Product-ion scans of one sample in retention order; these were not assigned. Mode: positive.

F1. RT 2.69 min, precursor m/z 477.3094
88.8874[5]|89.0609[74]|90.0670[5]|118.1005[8]|133.0408[5]|133.0870[100]|134.0896[14]|137.0652[5]|141.0550[5]|151.1158[7]|168.0542[5]|177.1123[32]|180.9983[5]|181.0490[7]|191.0690[5]|197.0387[7]|211.0667[5]|221.1382[11]|223.0864[6]|239.1502[5]|240.1505[5]|245.0846[5]|252.1084[5]|255.0226[5]|265.1566[6]|267.1496[9]|283.1758[7]|284.1795[6]|291.1160[7]|304.1499[6]|306.9975[5]|327.2011[6]|372.2371[5]|459.2765[21]|460.2787[5]|475.1238[8]

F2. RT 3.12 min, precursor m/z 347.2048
88.0633[12]|89.0621[9]|93.0736[9]|95.0882[9]|99.0445[11]|107.0836[9]|119.0867[15]|121.1081[14]|123.0803[17]|134.9541[10]|135.0807[17]|137.0614[20]|145.0660[9]|149.0941[10]|153.1384[10]|164.0791[15]|166.1057[10]|167.1596[10]|168.0078[13]|174.1067[9]|175.1126[13]|177.0903[13]|183.1103[16]|188.1214[12]|193.0617[10]|193.0921[10]|193.1234[14]|199.0998[9]|203.1015[10]|208.0962[10]|209.1191[16]|211.0723[21]|237.0490[9]|256.0763[14]|269.1094[9]|347.2067[100]

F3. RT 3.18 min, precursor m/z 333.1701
106.0459[9]|109.0688[14]|125.0560[9]|133.1051[11]|134.1041[8]|137.0607[16]|137.0978[16]|139.0564[8]|147.0422[8]|149.0619[8]|150.0758[8]|150.1026[8]|150.1368[9]|151.0336[8]|151.0408[8]|151.1095[9]|161.0598[8]|167.0795[8]|178.0648[10]|181.0543[9]|201.0930[9]|205.0850[10]|210.1100[9]|214.0804[9]|215.0663[12]|225.0876[10]|226.0940[8]|227.1018[8]|238.9998[8]|239.0645[8]|243.0188[8]|248.0866[10]|272.1625[9]|279.1300[12]|287.1607[8]|333.1704[100]

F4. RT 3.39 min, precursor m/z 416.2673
76.0269[7]|76.9540[7]|77.0070[16]|87.0458[13]|89.0612[65]|93.0352[9]|103.0218[20]|109.0653[11]|115.0581[13]|119.0531[100]|121.0333[8]|125.0618[12]|127.0773[8]|133.0880[59]|134.0926[8]|135.0796[15]|145.0683[14]|147.0476[82]|148.0478[25]|153.0907[16]|163.0783[35]|163.1120[10]|165.0539[15]|167.0763[10]|177.1129[16]|181.1243[11]|189.0937[13]|205.1244[8]|207.1045[37]|208.1095[14]|217.1644[9]|221.1375[10]|233.1197[12]|251.1289[24]|315.0858[10]|345.2010[9]

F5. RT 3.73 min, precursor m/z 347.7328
89.0591[40]|93.0736[37]|97.1028[37]|99.0474[37]|106.0768[35]|109.1025[55]|124.0885[37]|127.1124[70]|133.0871[40]|135.0444[35]|137.0945[38]|139.0800[41]|145.0694[59]|147.1192[49]|149.0940[57]|150.0540[38]|151.0780[44]|155.1032[57]|189.0910[53]|189.1286[100]|190.1261[36]|191.1049[57]|196.0840[40]|199.1474[50]|207.0533[46]|207.1419[42]|209.1184[49]|211.1669[80]|225.1166[46]|235.1733[44]|238.0865[43]|253.1340[36]|277.2125[39]|305.1736[37]|328.1926[46]|333.1958[56]

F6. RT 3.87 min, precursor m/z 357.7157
87.0450[40]|89.0607[87]|111.0441[39]|113.0592[37]|123.0797[37]|124.0810[50]|133.0882[52]|137.0632[46]|138.0625[43]|152.0571[60]|155.0697[55]|163.0278[39]|171.0645[36]|174.0713[57]|177.1133[56]|181.0360[51]|182.0742[47]|185.0773[49]|189.0445[61]|199.0924[55]|205.0937[31]|207.0558[62]|210.1100[33]|215.0901[70]|218.0998[45]|227.1262[41]|233.0713[72]|240.1128[61]|243.1168[32]|251.0792[100]|271.1495[37]|277.0973[69]|287.1444[37]|303.1118[31]|321.1234[37]|331.1744[47]

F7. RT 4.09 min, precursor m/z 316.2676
95.0870[2]|137.1335[3]|155.1440[14]|212.2015[100]|213.2037[15]

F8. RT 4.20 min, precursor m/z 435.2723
95.0513[7]|97.0988[4]|138.1000[4]|139.0095[4]|143.1113[5]|145.0959[5]|159.0818[4]|165.1317[5]|167.0659[4]|172.9557[5]|173.1299[4]|177.0946[5]|179.0706[5]|185.0854[5]|191.1405[5]|217.0510[6]|217.0930[5]|226.1245[5]|228.1023[5]|237.1194[4]|247.1121[5]|256.1336[6]|275.1307[5]|279.0768[5]|299.0950[5]|311.1882[5]|338.2507[6]|375.2097[6]|377.2301[6]|378.2342[7]|389.3881[5]|417.2626[18]|418.2662[8]|433.2180[23]|433.2548[11]|435.2707[100]

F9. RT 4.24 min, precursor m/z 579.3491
112.0828[9]|125.0579[11]|133.0984[10]|147.0793[8]|157.1018[9]|164.0715[8]|165.1303[8]|199.1016[8]|205.0862[12]|217.1949[8]|225.1047[8]|231.1487[8]|249.1921[9]|257.0557[10]|267.1171[9]|268.1205[8]|295.1632[8]|307.0895[8]|337.1976[16]|351.2287[10]|363.1809[8]|377.2106[14]|379.2085[10]|419.2477[10]|438.2514[16]|459.3312[9]|463.2722[16]|465.2808[13]|466.2959[12]|508.2915[11]|521.3110[13]|522.3732[10]|523.3235[10]|563.3101[9]|577.3339[47]|579.3470[100]

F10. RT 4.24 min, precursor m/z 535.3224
81.0728[7]|100.1145[7]|107.0841[7]|109.0642[7]|110.0346[7]|111.0291[7]|121.1007[8]|133.1006[20]|135.0791[13]|163.0718[7]|169.1274[8]|193.0995[7]|227.1246[8]|227.1800[7]|235.1380[8]|247.0935[11]|259.0955[9]|267.0813[8]|277.0932[7]|279.1513[14]|291.1806[7]|293.1387[11]|301.1360[10]|309.1619[9]|327.1184[16]|379.2129[9]|394.1894[8]|419.2342[16]|425.2586[10]|447.2773[8]|459.2245[7]|475.2951[9]|517.3052[9]|533.2681[14]|533.3072[21]|535.3228[100]

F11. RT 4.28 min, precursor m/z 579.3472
107.0909[11]|123.0432[12]|149.0627[15]|176.0758[10]|178.0659[10]|181.1247[9]|184.0701[13]|186.0621[9]|191.1058[10]|209.1198[9]|209.1557[9]|217.1449[9]|225.0598[9]|237.1480[9]|241.1103[15]|251.1259[12]|267.1586[12]|293.1667[12]|305.1857[9]|333.1718[14]|351.2192[12]|365.2379[11]|377.1879[10]|419.2437[11]|421.2520[15]|437.2442[21]|461.2521[11]|463.2721[15]|465.2758[10]|520.2950[12]|521.3024[10]|522.3065[10]|523.3218[15]|563.3534[10]|577.3340[52]|579.3491[100]

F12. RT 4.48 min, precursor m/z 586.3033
81.0670[2]|95.0888[5]|111.0457[4]|121.1001[3]|135.0795[4]|137.0488[3]|147.1164[3]|153.0878[3]|155.1087[4]|156.1372[2]|157.1017[5]|159.1158[3]|189.1231[4]|195.0999[5]|203.1382[3]|209.1527[3]|214.1240[2]|227.1272[6]|237.1101[4]|249.1164[3]|251.0437[3]|251.1108[3]|257.0714[3]|260.3063[3]|291.1362[2]|300.1378[3]|308.1603[3]|313.0962[3]|319.1585[3]|416.0724[2]|453.2901[3]|567.2986[3]|583.0797[3]|583.1953[5]|583.2934[100]|584.2960[83]

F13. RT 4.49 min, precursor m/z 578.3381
75.0270[7]|89.0617[15]|115.0815[7]|119.0525[16]|123.0796[8]|133.0873[19]|139.0767[7]|145.0721[8]|147.0479[23]|149.0460[35]|150.0489[8]|151.0256[8]|159.1046[6]|163.0788[15]|167.0556[100]|168.0582[17]|169.0352[17]|175.1159[7]|177.0396[13]|177.1133[6]|189.0940[11]|193.0511[7]|193.0754[8]|195.0514[44]|196.0515[8]|207.1063[26]|233.1207[6]|251.1299[7]|267.1576[8]|281.1244[7]|295.1556[6]|437.2545[7]|463.2377[7]|521.3129[11]|576.3240[7]|578.3345[15]

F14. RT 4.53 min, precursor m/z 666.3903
87.0458[4]|89.0616[17]|115.0755[6]|119.0533[27]|120.0567[4]|131.0712[4]|133.0149[4]|133.0865[36]|145.0699[6]|147.0475[23]|149.0450[28]|150.0461[4]|151.0257[7]|159.1019[5]|163.0797[18]|167.0561[100]|168.0576[12]|169.0369[22]|175.0632[9]|177.0406[7]|177.1132[13]|189.0939[13]|191.0774[5]|193.0717[6]|195.0507[17]|196.0551[5]|207.1048[28]|231.1395[5]|233.1185[5]|251.1329[14]|267.1829[4]|281.1225[7]|283.1277[4]|515.2906[4]|557.3354[7]|666.3879[12]

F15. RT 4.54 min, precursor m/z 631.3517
77.0046[7]|89.0615[13]|107.0820[8]|119.0525[9]|133.0132[8]|133.0856[7]|149.0459[20]|151.0248[12]|151.0791[10]|157.0997[9]|163.0761[10]|165.0882[7]|167.0560[100]|167.1099[8]|168.0566[12]|169.0355[30]|177.0403[12]|187.1113[6]|189.0961[8]|190.1012[6]|192.0556[11]|193.0694[10]|194.0797[6]|195.0509[77]|196.0499[7]|253.0292[6]|321.0201[6]|321.1628[8]|351.1201[6]|385.1863[7]|391.1805[6]|566.9097[7]|616.3080[6]|628.3249[8]|629.3267[6]|631.3539[8]

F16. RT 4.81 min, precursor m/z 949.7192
121.1038[2]|126.0546[4]|177.0550[4]|240.2329[100]|241.1938[2]|241.2347[23]|242.2377[3]|249.1922[2]|262.2165[6]|302.2602[2]|307.2734[3]|316.1544[2]|327.1040[2]|337.3982[2]|343.2427[2]|343.2960[54]|344.2980[21]|345.3008[2]|365.2761[25]|366.2807[2]|367.2842[2]|379.2449[2]|381.2421[3]|387.1596[2]|401.2348[3]|439.3235[2]|467.2998[2]|506.3315[2]|542.1427[2]|685.5811[10]|686.5931[2]|697.3773[2]|701.8334[2]|708.5708[2]

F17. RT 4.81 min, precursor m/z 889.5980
131.0660[4]|133.0639[4]|137.0676[4]|163.0732[4]|177.0550[4]|182.1335[4]|207.0644[5]|240.2326[100]|241.2356[17]|245.0443[5]|247.0372[4]|261.1491[5]|262.2073[9]|277.0970[4]|307.2772[10]|313.1412[4]|327.1641[3]|337.1020[4]|343.2467[4]|343.2974[24]|344.2922[7]|365.2806[12]|366.2768[7]|381.1876[5]|384.2576[4]|400.1226[4]|415.2082[4]|474.2607[4]|534.3186[4]|545.3508[4]|546.1883[4]|580.3653[4]|591.2825[5]|593.3245[4]|646.3917[4]|779.1592[4]

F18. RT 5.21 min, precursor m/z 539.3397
89.0580[10]|115.0757[14]|119.0513[36]|133.0862[55]|146.0775[12]|147.0470[33]|149.0475[45]|150.0485[15]|160.0987[9]|163.0801[32]|167.0559[70]|169.0361[28]|175.1126[18]|177.0380[22]|177.1140[44]|184.0703[12]|189.0919[12]|191.0727[9]|193.0717[10]|194.1589[16]|195.0508[38]|207.1082[24]|223.1518[9]|230.2470[100]|231.2533[13]|247.1371[10]|251.1297[10]|259.1735[10]|271.1802[13]|281.1191[13]|385.2260[11]|386.1905[9]|419.2430[10]|437.2400[9]|438.2219[10]|481.2769[10]

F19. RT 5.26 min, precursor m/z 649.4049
87.0384[12]|89.0597[16]|102.0686[12]|110.0512[20]|119.0542[14]|133.0879[50]|147.0494[18]|149.0423[16]|151.0742[22]|153.0891[10]|161.1410[10]|166.0924[12]|167.0555[100]|169.0339[25]|170.0367[16]|173.1313[11]|177.0416[12]|177.1135[14]|189.1134[24]|193.0698[17]|195.0465[14]|199.1296[12]|201.1072[10]|207.1032[11]|227.1311[25]|230.2441[26]|231.1169[11]|245.1387[19]|331.1900[15]|351.2198[10]|382.1547[11]|443.2598[13]|449.1490[10]|525.2842[14]|569.3184[17]|573.2864[10]

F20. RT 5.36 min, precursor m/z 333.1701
77.0413[4]|105.0347[46]|109.0997[3]|121.1037[6]|129.0673[3]|133.0993[3]|149.0116[4]|149.0601[100]|150.0633[20]|226.1215[4]|229.1953[3]|234.1603[4]|253.2139[5]|254.2148[3]|275.2628[3]|297.1576[4]

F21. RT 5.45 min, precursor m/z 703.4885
125.0985[6]|126.0549[18]|167.1086[9]|180.1100[6]|181.9212[6]|184.0759[13]|189.1059[7]|207.1131[9]|210.1065[6]|221.0907[6]|224.0690[7]|225.1524[9]|227.1274[8]|258.1647[6]|268.2677[14]|289.1802[8]|290.2104[10]|290.2449[29]|297.2414[27]|300.0552[7]|316.1755[7]|335.3018[33]|347.1952[8]|377.2003[10]|393.1580[6]|393.3081[100]|394.3129[24]|397.2263[11]|411.1676[20]|417.2738[6]|483.3113[7]|491.2940[6]|623.3790[7]|625.3928[9]|626.3796[7]|701.3596[8]

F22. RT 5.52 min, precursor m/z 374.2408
86.1064[3]|95.0873[3]|96.0909[2]|107.0728[3]|111.1182[2]|123.1165[3]|208.9643[3]|211.2063[2]|212.2061[2]|213.2109[3]|268.2635[60]|269.2666[100]|270.2693[11]|297.2413[10]

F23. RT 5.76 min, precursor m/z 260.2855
114.1331[2]|240.2677[58]|241.2721[23]|242.2778[3]|258.2795[100]|260.2862[5]

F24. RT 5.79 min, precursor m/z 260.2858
114.1292[2]|170.1884[2]|226.2537[3]|240.2685[62]|241.2719[22]|242.2741[3]|258.2787[100]|260.2865[3]

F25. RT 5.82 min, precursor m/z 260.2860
114.1290[3]|226.2509[3]|240.2684[71]|241.2721[22]|258.2789[100]|260.2843[5]

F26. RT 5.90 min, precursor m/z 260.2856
101.1173[2]|121.1082[3]|128.1434[2]|129.0742[2]|143.0845[3]|143.1582[2]|168.0772[2]|171.1170[3]|182.1931[2]|183.0955[3]|184.0991[7]|184.2061[2]|197.1227[2]|198.2217[2]|208.1438[2]|226.2524[8]|238.2494[3]|240.2080[2]|240.2688[59]|241.2704[35]|242.2738[5]|257.7458[3]|257.9913[3]|258.2783[100]|260.2864[7]

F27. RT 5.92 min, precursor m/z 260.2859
114.1299[3]|115.1265[4]|121.0709[4]|135.0814[4]|147.0829[4]|184.1006[6]|198.2159[3]|207.1991[4]|240.2691[54]|241.2724[18]|242.2696[7]|258.2185[3]|258.2792[100]

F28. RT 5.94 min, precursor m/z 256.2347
79.0557[6]|100.1097[6]|125.0940[6]|129.0787[6]|142.1569[12]|171.1899[6]|191.1104[7]|210.1188[6]|238.3016[6]|240.2688[100]|241.2713[14]

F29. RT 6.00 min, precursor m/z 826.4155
89.0613[37]|115.0778[10]|117.0907[13]|119.0526[16]|133.0873[60]|147.0471[19]|159.1008[10]|163.0766[15]|169.1963[11]|177.1123[44]|184.0744[10]|190.1005[11]|223.0662[45]|224.0643[13]|225.0434[31]|226.0424[11]|272.2932[11]|281.0511[34]|282.0494[21]|283.1692[11]|297.0808[20]|298.0843[10]|299.0612[100]|300.0631[33]|301.0591[23]|301.2784[10]|302.0619[10]|309.1882[18]|531.2535[14]|715.5120[32]|716.5270[14]|732.5473[78]|733.5498[29]|822.3849[26]|823.3833[35]|824.3741[12]

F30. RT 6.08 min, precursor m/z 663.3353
85.1041[1]|87.0013[1]|89.0584[1]|133.0876[3]|142.9414[1]|147.1161[1]|175.1496[1]|177.1120[2]|184.0752[2]|185.1203[1]|189.1158[1]|209.1153[1]|213.2201[1]|221.1425[1]|223.1270[1]|241.1970[1]|257.2408[1]|285.0254[1]|301.2691[1]|327.2351[1]|359.0231[1]|415.2433[1]|543.3889[4]|544.3500[1]|544.3942[2]|545.3944[1]|561.3975[7]|562.3971[5]|563.4028[6]|564.4112[3]|583.4396[1]|627.3250[1]|650.6108[1]|660.3936[1]|661.3076[1]|663.3344[100]

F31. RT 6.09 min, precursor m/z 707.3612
89.0591[1]|111.1151[1]|133.0860[2]|157.0918[1]|165.0883[1]|177.0931[1]|177.1136[1]|184.0747[1]|221.1402[1]|227.1250[1]|245.1392[1]|365.1395[1]|587.4133[3]|605.4222[6]|606.4268[8]|607.4286[14]|608.4351[3]|609.4326[1]|707.3618[100]

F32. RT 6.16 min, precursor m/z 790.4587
133.0860[3]|177.1126[3]|227.2015[10]|228.2046[8]|325.2676[4]|690.5298[2]|693.3804[3]|693.4741[100]|694.4775[40]|695.4805[10]|707.4888[3]

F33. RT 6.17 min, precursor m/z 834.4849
132.0893[3]|133.0844[2]|227.2011[10]|228.2066[2]|296.2936[8]|355.2797[4]|435.2394[2]|443.3358[2]|716.5201[2]|732.5486[3]|733.5427[7]|734.5485[2]|735.5594[2]|737.3754[3]|737.5004[100]|738.5045[37]|739.4308[2]|739.5037[14]|740.5184[2]|751.5180[4]

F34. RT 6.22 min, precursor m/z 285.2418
86.1064[3]|119.0416[3]|123.1239[3]|128.1436[4]|143.1368[2]|147.0998[3]|154.9798[3]|156.1786[3]|170.1994[3]|187.1039[3]|198.2214[4]|213.2434[2]|225.1015[3]|240.2298[3]|254.2890[2]|268.2993[100]|269.3009[17]|270.3148[2]

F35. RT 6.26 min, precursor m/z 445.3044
75.0291[3]|89.0621[10]|93.0737[5]|99.0632[4]|100.1205[3]|107.0697[3]|107.0862[3]|115.0582[3]|133.0836[8]|144.9965[3]|149.0222[5]|151.0960[12]|151.1464[3]|157.0844[3]|165.9980[3]|185.0774[4]|190.1343[3]|197.1334[3]|229.1985[3]|231.0413[3]|243.1286[3]|263.1740[3]|286.3165[3]|289.1623[3]|297.1338[3]|318.3109[3]|344.2836[3]|347.3188[2]|348.3158[4]|369.2991[35]|389.3531[3]|395.0954[3]|429.1519[3]|443.2112[4]|443.2973[100]|445.3041[7]

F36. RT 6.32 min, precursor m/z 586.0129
90.0609[43]|95.0940[38]|109.1006[44]|117.0898[38]|125.0968[40]|131.0878[35]|133.0856[100]|147.0515[41]|159.1003[34]|173.1050[40]|181.0546[41]|193.1225[34]|195.1202[34]|211.1476[38]|215.0956[51]|225.0404[47]|227.0448[41]|227.1281[40]|241.2185[49]|286.3069[71]|287.3148[76]|293.1377[39]|372.1973[35]|394.2247[38]|399.2314[38]|401.2323[40]|469.3499[36]|504.3181[62]|515.5589[35]|542.5822[36]|564.9487[42]|567.4269[38]|582.3431[40]|583.2914[35]|583.3514[48]|584.3400[49]

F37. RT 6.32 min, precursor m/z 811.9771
89.0608[51]|115.0765[11]|117.0926[7]|119.0537[28]|133.0872[100]|134.0905[8]|145.0690[10]|147.0495[30]|155.1018[8]|159.1017[18]|163.0780[17]|175.0975[9]|177.1125[71]|178.1146[9]|188.1039[11]|189.0943[19]|199.1248[7]|207.1049[31]|219.1261[7]|221.1396[25]|223.0640[26]|224.0643[10]|225.0429[23]|251.1310[32]|252.1353[8]|265.1648[10]|283.1751[14]|286.3104[27]|287.3148[14]|299.0600[8]|300.0785[8]|327.2012[10]|339.1813[7]|515.2609[16]|809.4332[21]|810.4321[15]

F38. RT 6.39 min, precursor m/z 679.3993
87.0453[10]|89.0611[51]|90.0649[7]|115.0586[7]|115.0763[16]|116.0744[10]|119.0534[44]|133.0871[100]|134.0901[9]|145.0679[15]|147.0482[52]|159.1018[18]|160.1035[6]|163.0787[30]|175.0978[9]|177.1122[44]|178.1201[8]|187.1171[7]|189.0947[17]|191.0734[7]|205.1236[8]|207.1053[49]|221.1382[12]|223.0645[30]|225.0430[36]|226.0443[7]|231.1373[8]|233.1225[8]|251.0572[10]|251.1301[32]|265.1646[6]|283.1765[7]|295.1581[11]|299.0614[15]|657.3083[12]|677.3510[81]

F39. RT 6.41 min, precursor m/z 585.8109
89.0607[50]|119.0533[70]|120.0564[12]|133.0872[88]|145.0699[22]|147.0486[80]|148.0504[11]|163.0800[49]|164.0795[11]|165.0594[9]|167.0563[10]|177.1117[33]|189.0955[23]|191.0730[9]|207.1048[48]|221.1395[9]|223.0653[39]|224.0658[12]|225.0428[100]|226.0425[20]|227.0450[9]|233.1208[10]|239.1519[9]|251.1315[25]|301.0576[9]|501.3769[23]|502.3812[13]|503.3838[13]|569.2596[11]

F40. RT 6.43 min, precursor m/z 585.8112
87.0470[14]|89.0623[39]|101.0428[15]|119.0535[100]|120.0545[16]|133.0868[51]|145.0679[37]|147.0480[81]|159.1030[15]|163.0773[31]|164.0809[13]|165.0635[13]|177.1115[45]|178.1137[14]|183.0995[12]|187.1161[18]|189.0941[14]|191.0984[18]|207.0359[15]|207.1058[79]|213.1142[19]|223.0645[26]|224.0641[14]|225.0443[61]|226.0421[13]|227.1300[20]|251.0564[13]|251.0793[16]|251.1347[26]|299.0621[15]|501.3740[23]|502.3789[34]|503.3802[32]|551.3054[19]|560.2545[15]|583.2795[14]

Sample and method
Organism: Homo sapiens
Acquired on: maXis
Study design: Skin swab metabolomics from transplant recipients on immunosuppressant therapy. Swabs were taken from face, hand and axilla at two visits (clinic ). The design supports comparing body sites within the same subjects.
Treatment: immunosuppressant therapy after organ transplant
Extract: methanol 100%
Clinical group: transplant recipients, chronic illness
Method: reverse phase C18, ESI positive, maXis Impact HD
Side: Left
Time: lab visit
Material: hand skin swab
Dataset: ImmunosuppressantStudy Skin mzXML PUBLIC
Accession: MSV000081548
